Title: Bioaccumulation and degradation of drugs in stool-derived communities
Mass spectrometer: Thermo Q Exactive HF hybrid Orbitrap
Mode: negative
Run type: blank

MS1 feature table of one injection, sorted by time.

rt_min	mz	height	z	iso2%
0.39	223.1338	2.1e5	-	-
0.39	498.2295	2.0e5	-	-
0.39	437.3639	1.6e5	-	-
0.39	395.3533	1.5e5	-	-
0.39	265.1483	1.4e5	-	-
0.39	395.2444	1.2e5	-	-
0.39	495.3701	1.0e5	-	-
0.39	271.0015	7.1e4	-	-
0.39	339.0087	7.0e4	-	-
0.39	179.0557	5.7e4	-	-
0.40	467.3749	2.5e5	-	-
0.40	341.3066	2.0e5	-	-
0.40	439.3797	1.9e5	-	-
0.40	409.2964	1.7e5	-	-
0.40	469.3540	1.2e5	-	-
0.40	129.0379	8.4e4	-	-
0.41	427.3071	2.4e5	-	-
0.41	385.2966	2.3e5	-	-
0.41	453.3954	2.1e5	-	-
0.41	365.2463	2.1e5	-	-
0.41	470.1977	2.0e5	-	-
0.41	339.1453	1.9e5	-	-
0.41	411.3123	1.7e5	-	-
0.41	439.3437	1.6e5	-	-
0.41	413.1819	1.4e5	-	-
0.41	449.2035	1.2e5	-	-
0.41	286.9963	8.9e4	-	-
0.41	387.0268	8.2e4	-	-
0.41	383.0154	8.1e4	-	-
0.41	355.1769	2.6e5	-	-
0.41	415.1981	2.5e5	-	-
0.41	385.1875	2.4e5	-	-
0.41	359.2080	2.3e5	-	-
0.41	291.0077	2.3e5	-	-
0.41	311.1503	2.3e5	-	-
0.41	339.2180	2.2e5	-	-
0.41	355.2130	2.2e5	-	-
0.41	415.2341	2.2e5	-	-
0.41	461.2401	2.1e5	-	-
0.41	337.0296	2.1e5	-	-
0.41	301.0931	2.0e5	-	-
0.41	399.2028	2.0e5	-	-
0.41	153.0551	1.9e5	-	-
0.41	373.2236	1.9e5	-	-
0.41	383.2441	1.9e5	-	-
0.41	459.2246	1.8e5	-	-
0.41	369.2284	1.7e5	-	-
0.41	399.2397	1.7e5	-	-
0.41	339.1816	1.7e5	-	-
0.41	397.2600	1.7e5	-	-
0.41	125.0236	1.6e5	-	-
0.41	429.2133	1.6e5	-	-
0.41	475.2189	1.6e5	-	-
0.41	445.2446	1.6e5	-	-
0.41	267.1241	1.6e5	-	-
0.41	325.1663	1.6e5	-	-
0.41	435.2239	1.6e5	-	-
0.41	473.2397	1.5e5	-	-
0.41	341.1245	1.5e5	-	-
0.41	433.1724	1.5e5	-	-
0.41	319.0388	1.5e5	-	-
0.41	441.3230	1.5e5	-	-
0.41	355.0205	1.5e5	-	-
0.41	345.1922	1.4e5	-	-
0.41	345.1195	1.4e5	-	-
0.41	357.2648	1.4e5	-	-
0.41	489.2708	1.4e5	-	-
0.41	403.2344	1.4e5	-	-
0.41	461.2036	1.4e5	-	-
0.41	355.1405	1.3e5	-	-
0.41	353.1610	1.3e5	-	-
0.41	281.1397	1.3e5	-	-
0.41	441.2863	1.3e5	-	-
0.41	303.0278	1.2e5	-	-
0.41	413.2916	1.2e5	-	-
0.41	463.2198	1.2e5	-	-
0.41	385.2237	1.2e5	-	-
0.41	443.2289	1.1e5	-	-
0.41	473.2778	1.1e5	-	-
0.41	415.2708	1.1e5	-	-
0.41	383.1714	1.0e5	-	-
0.41	369.0358	9.8e4	-	-
0.42	247.1188	2.6e5	-	-
0.42	387.1665	2.5e5	-	-
0.42	165.0189	2.5e5	-	-
0.42	259.0826	2.5e5	-	-
0.42	405.1774	2.5e5	-	-
0.42	371.1716	2.4e5	-	-
0.42	417.1776	2.4e5	-	-
0.42	341.2700	2.3e5	-	-
0.42	359.1353	2.2e5	-	-
0.42	226.9946	2.2e5	-	-
0.42	183.1023	2.2e5	-	-
0.42	317.1970	2.2e5	-	-
0.42	407.1933	2.2e5	-	-
0.42	241.0718	2.2e5	-	-
0.42	137.0602	2.2e5	-	-
0.42	305.0233	2.2e5	-	-
0.42	419.2291	2.2e5	-	-
0.42	447.2243	2.1e5	-	-
0.42	237.0354	2.1e5	-	-
0.42	377.1823	2.1e5	-	-
0.42	199.0609	2.1e5	-	-
0.42	401.2184	2.0e5	-	-
0.42	403.1616	2.0e5	-	-
0.42	275.1504	2.0e5	-	-
0.42	188.9975	2.0e5	-	-
0.42	431.1933	2.0e5	-	-
0.42	125.0600	1.9e5	-	-
0.42	445.2083	1.9e5	-	-
0.42	301.0119	1.9e5	-	-
0.42	329.1973	1.8e5	-	-
0.42	195.1023	1.8e5	-	-
0.42	287.0326	1.8e5	-	-
0.42	333.0183	1.8e5	-	-
0.42	111.0080	1.8e5	-	-
0.42	239.0148	1.7e5	-	-
0.42	405.2138	1.7e5	-	-
0.42	251.0151	1.7e5	-	-
0.42	271.0215	1.7e5	-	-
0.42	271.0826	1.7e5	-	-
0.42	289.0121	1.7e5	-	-
0.42	207.0085	1.7e5	-	-
0.42	389.2189	1.6e5	-	-
0.42	389.1459	1.6e5	-	-
0.42	225.1495	1.5e5	-	-
0.42	95.0494	1.5e5	-	-
0.42	313.0320	1.5e5	-	-
0.42	167.0709	1.5e5	-	-
0.42	269.0058	1.5e5	-	-
0.42	447.1879	1.5e5	-	-
0.42	139.0394	1.5e5	-	-
0.42	323.0139	1.5e5	-	-
0.42	345.2284	1.4e5	-	-
0.42	311.1140	1.4e5	-	-
0.42	211.0610	1.4e5	-	-
0.42	375.1302	1.4e5	-	-
0.42	413.2549	1.3e5	-	-
0.42	357.1191	1.3e5	-	-
0.42	73.0286	1.3e5	-	-
0.42	315.0276	1.3e5	-	-
0.42	321.0182	1.2e5	-	-
0.42	236.9992	1.2e5	-	-
0.42	505.2662	1.2e5	-	-
0.42	297.0370	1.2e5	-	-
0.42	269.0422	1.2e5	-	-
0.42	349.0133	1.2e5	-	-
0.42	429.2497	1.2e5	-	-
0.42	399.1667	1.2e5	-	-
0.42	369.1556	1.1e5	-	-
0.42	415.1610	1.1e5	-	-
0.42	335.0340	1.1e5	-	-
0.42	97.0286	1.1e5	-	-
0.42	351.0090	1.1e5	-	-
0.42	429.1769	1.0e5	-	-
0.42	353.0245	1.0e5	-	-
0.42	385.1507	1.0e5	-	-
0.42	443.1925	9.5e4	-	-
0.42	114.0188	9.5e4	-	-
0.42	373.0111	9.1e4	-	-
0.42	313.0119	9.0e4	-	-
0.43	375.2029	2.6e5	-	-
0.43	325.1846	2.6e5	-	-
0.43	205.0290	2.6e5	-	-
0.43	155.1071	2.6e5	-	-
0.43	311.1689	2.5e5	-	-
0.43	483.1033	2.5e5	-	-
0.43	379.1981	1.7e5	-	-
0.43	319.2315	1.6e5	-	-
0.43	219.0086	1.6e5	-	-
0.43	289.0934	1.6e5	-	-
0.43	224.8034	1.6e5	-	-
0.43	267.0100	1.5e5	-	-
0.43	331.1030	1.5e5	-	-
0.43	363.0287	1.4e5	-	-
0.43	141.0162	1.3e5	-	-
0.43	331.0226	1.3e5	-	-
0.43	297.1530	1.3e5	-	-
0.43	189.0176	1.3e5	-	-
0.43	281.0257	1.3e5	-	-
0.43	205.0715	1.2e5	-	-
0.43	235.0037	1.1e5	-	-
0.43	152.9963	1.0e5	-	-
0.43	489.2344	1.0e5	-	-
0.44	144.9426	1.9e5	-	-
0.44	408.1513	7.8e4	-	-
0.45	173.9257	2.2e5	-	-
0.45	350.1095	1.2e5	-	-
0.45	129.9356	7.4e4	-	-
0.45	336.0938	5.8e4	-	-
0.45	380.1566	4.5e4	-	-
0.45	338.1096	4.3e4	-	-
0.46	207.9184	2.4e5	-	-
0.46	113.0236	2.3e5	-	-
0.46	195.8105	2.1e5	-	-
0.46	199.8046	1.2e5	-	-
0.46	364.1253	7.3e4	-	-
0.46	378.1409	7.1e4	-	-
0.46	163.9283	6.8e4	-	-
0.46	323.0904	6.6e4	-	-
0.46	197.8894	5.8e4	-	-
0.46	248.9219	1.5e5	-	-
0.46	219.0872	1.3e5	-	-
0.46	115.0029	1.2e5	-	-
0.46	259.8165	1.2e5	-	-
0.46	216.8768	1.0e5	-	-
0.46	146.9653	9.0e4	-	-
0.46	315.8335	6.6e4	-	-
0.46	307.1403	5.4e4	-	-
0.47	159.1021	2.4e5	-	-
0.47	117.9279	1.3e5	-	-
0.47	352.1254	9.6e4	-	-
0.47	160.9349	7.5e4	-	-
0.47	253.0850	6.7e4	-	-
0.47	369.0358	6.4e4	-	-
0.47	114.0552	5.8e4	-	-
0.47	98.9549	4.4e4	-	-
0.47	429.0370	3.8e4	-	-
0.47	221.0817	3.8e4	-	-
0.48	316.9967	2.4e5	-	-
0.48	347.0071	2.1e5	-	-
0.48	231.1238	1.8e5	-	-
0.48	221.9027	9.1e4	-	-
0.48	239.0538	9.0e4	-	-
0.48	149.0024	8.6e4	-	-
0.48	269.0647	7.1e4	-	-
0.48	82.9533	6.7e4	-	-
0.48	358.0004	5.0e4	-	-
0.48	309.1113	4.9e4	-	-
0.48	194.9052	4.6e4	-	-
0.48	96.0083	4.1e4	-	-
0.49	181.0866	2.0e5	-	-
0.49	109.0651	1.1e5	-	-
0.49	165.0745	8.0e4	-	-
0.49	91.0184	7.4e4	-	-
0.49	89.0043	5.9e4	-	-
0.49	285.0172	5.0e4	-	-
0.49	316.1485	4.4e4	-	-
0.49	385.1508	4.1e4	-	-
0.49	229.9371	9.8e4	-	-
0.49	343.2493	7.1e4	-	-
0.49	111.0070	6.9e4	-	-
0.49	276.0177	5.8e4	-	-
0.49	387.1281	5.3e4	-	-
0.49	287.0136	4.8e4	-	-
0.49	68.0132	3.9e4	-	-
0.50	302.9812	1.8e5	-	-
0.50	274.9962	5.8e4	-	-
0.50	325.1295	5.4e4	-	-
0.50	431.0162	4.2e4	-	-
0.51	111.0807	2.0e5	-	-
0.51	315.2177	1.2e5	-	-
0.51	207.9308	1.0e5	-	-
0.51	233.0041	4.7e4	-	-
0.51	315.0344	2.2e5	-	-
0.51	299.9191	1.8e5	-	-
0.51	155.0344	1.3e5	-	-
0.51	272.9707	9.6e4	-	-
0.51	175.0243	9.0e4	-	-
0.51	123.0808	8.0e4	-	-
0.51	343.1019	7.5e4	-	-
0.51	303.1816	6.4e4	-	-
0.51	244.0909	4.2e4	-	-
0.51	285.0370	4.1e4	-	-
0.52	283.0817	8.7e4	-	-
0.52	401.1065	6.8e4	-	-
0.52	179.0345	5.4e4	-	-
0.52	331.1020	5.0e4	-	-
0.52	245.1758	3.9e4	-	-
0.53	301.2022	1.2e5	-	-
0.53	301.0381	1.2e5	-	-
0.53	145.9229	4.9e4	-	-
0.53	177.0400	4.8e4	-	-
0.53	367.1537	4.4e4	-	-
0.54	199.0609	2.2e5	-	-
0.54	241.9887	2.0e5	-	-
0.54	217.0716	1.5e5	-	-
0.54	375.1298	1.3e5	-	-
0.54	256.1126	1.2e5	-	-
0.54	204.9721	1.2e5	-	-
0.54	273.0596	1.0e5	-	-
0.54	415.2020	8.6e4	-	-
0.54	329.0858	7.4e4	-	-
0.54	265.0109	6.9e4	-	-
0.54	315.0175	6.7e4	-	-
0.54	287.1866	5.6e4	-	-
0.54	317.0233	5.5e4	-	-
0.54	274.1018	4.9e4	-	-
0.54	447.1869	4.6e4	-	-
0.54	231.1600	4.4e4	-	-
0.54	449.0435	4.2e4	-	-
0.54	227.0535	2.4e5	-	-
0.54	216.9803	1.6e5	-	-
0.54	299.9944	1.3e5	-	-
0.54	419.0653	1.2e5	-	-
0.54	171.0109	1.0e5	-	-
0.54	221.0665	8.9e4	-	-
0.54	341.1233	8.7e4	-	-
0.54	241.9523	8.2e4	-	-
0.54	303.9888	7.8e4	-	-
0.54	184.0659	7.6e4	-	-
0.54	255.0488	7.5e4	-	-
0.54	141.0162	6.8e4	-	-
0.54	295.0411	6.4e4	-	-
0.54	447.0603	5.9e4	-	-
0.54	353.9713	5.1e4	-	-
0.54	311.0153	5.1e4	-	-
0.54	207.1387	5.1e4	-	-
0.54	283.9313	4.5e4	-	-
0.54	288.1173	4.1e4	-	-
0.54	447.0278	4.1e4	-	-
0.55	261.1345	1.2e5	-	-
0.55	231.0681	9.7e4	-	-
0.55	284.9392	8.2e4	-	-
0.55	301.0545	6.9e4	-	-
0.55	405.0173	6.0e4	-	-
0.55	403.1227	5.5e4	-	-
0.55	281.0051	5.1e4	-	-
0.55	373.1124	4.9e4	-	-
0.55	419.0159	3.9e4	-	-
0.56	85.0286	2.0e5	-	-
0.56	203.1285	1.2e5	-	-
0.56	363.0287	6.7e4	-	-
0.56	332.1810	6.1e4	-	-
0.56	345.1187	5.1e4	-	-
0.56	183.0070	4.0e4	-	-
0.56	325.0305	3.4e4	-	-
0.56	259.1552	2.2e5	-	-
0.56	259.0825	1.7e5	-	-
0.56	71.0129	1.2e5	-	-
0.56	273.0073	1.2e5	-	-
0.56	88.0031	6.0e4	-	-
0.56	283.0016	5.6e4	-	-
0.56	349.0497	4.9e4	-	-
0.56	417.0371	4.4e4	-	-
0.56	399.0099	4.0e4	-	-
0.57	140.9853	1.4e5	-	-
0.57	186.1131	7.2e4	-	-
0.57	403.0215	6.7e4	-	-
0.57	185.0025	3.8e4	-	-
0.58	286.9862	2.2e5	-	-
0.58	345.0807	7.2e4	-	-
0.58	164.0159	4.0e4	-	-
0.58	153.0299	3.5e4	-	-
0.58	247.1188	2.3e5	-	-
0.58	349.8673	1.0e5	-	-
0.58	331.0122	6.5e4	-	-
0.58	128.0709	5.3e4	-	-
0.58	192.9324	4.3e4	-	-
0.58	143.1029	3.8e4	-	-
0.58	265.0305	3.7e4	-	-
0.58	232.0907	3.1e4	-	-
0.59	113.0068	2.3e5	-	-
0.59	257.0667	6.2e4	-	-
0.59	419.0329	5.5e4	-	-
0.59	317.8304	4.2e4	-	-
0.59	383.0343	3.4e4	-	-
0.60	318.1242	1.7e5	-	-
0.60	369.1213	1.7e5	-	-
0.60	112.9636	1.6e5	-	-
0.60	115.0756	1.1e5	-	-
0.60	308.0990	1.0e5	-	-
0.60	248.9622	9.8e4	-	-
0.60	264.9919	5.1e4	-	-
0.60	319.0209	3.8e4	-	-
0.60	173.0226	3.6e4	-	-
0.60	112.0032	2.7e4	-	-
0.61	202.9645	2.3e5	-	-
0.61	359.0964	1.2e5	-	-
0.61	401.0585	1.2e5	-	-
0.61	73.0285	8.0e4	-	-
0.61	171.0267	5.4e4	-	-
0.61	363.8762	5.2e4	-	-
0.61	308.8639	4.9e4	-	-
0.61	249.0193	3.9e4	-	-
0.61	325.0116	3.6e4	-	-
0.61	148.9182	4.6e4	-	-
0.61	345.0280	4.6e4	-	-
0.61	189.1129	3.7e4	-	-
0.62	187.9284	3.8e4	-	-
0.62	379.0224	3.4e4	-	-
0.62	265.8508	3.3e4	-	-
0.63	136.9091	1.4e5	-	-
0.63	394.1733	9.9e4	-	-
0.63	170.8703	9.6e4	-	-
0.63	182.8962	8.3e4	-	-
0.63	238.8582	7.2e4	-	-
0.63	445.1708	6.7e4	-	-
0.63	172.8674	5.5e4	-	-
0.63	132.9227	4.9e4	-	-
0.63	125.0236	4.9e4	-	-
0.63	194.9239	4.8e4	-	-
0.63	301.0020	4.4e4	-	-
0.63	345.1557	4.2e4	-	-
0.63	325.8624	3.8e4	-	-
0.63	128.8774	3.8e4	-	-
0.63	417.0189	3.3e4	-	-
0.63	242.9896	3.3e4	-	-
0.63	145.9301	3.2e4	-	-
0.63	231.1237	2.6e5	-	-
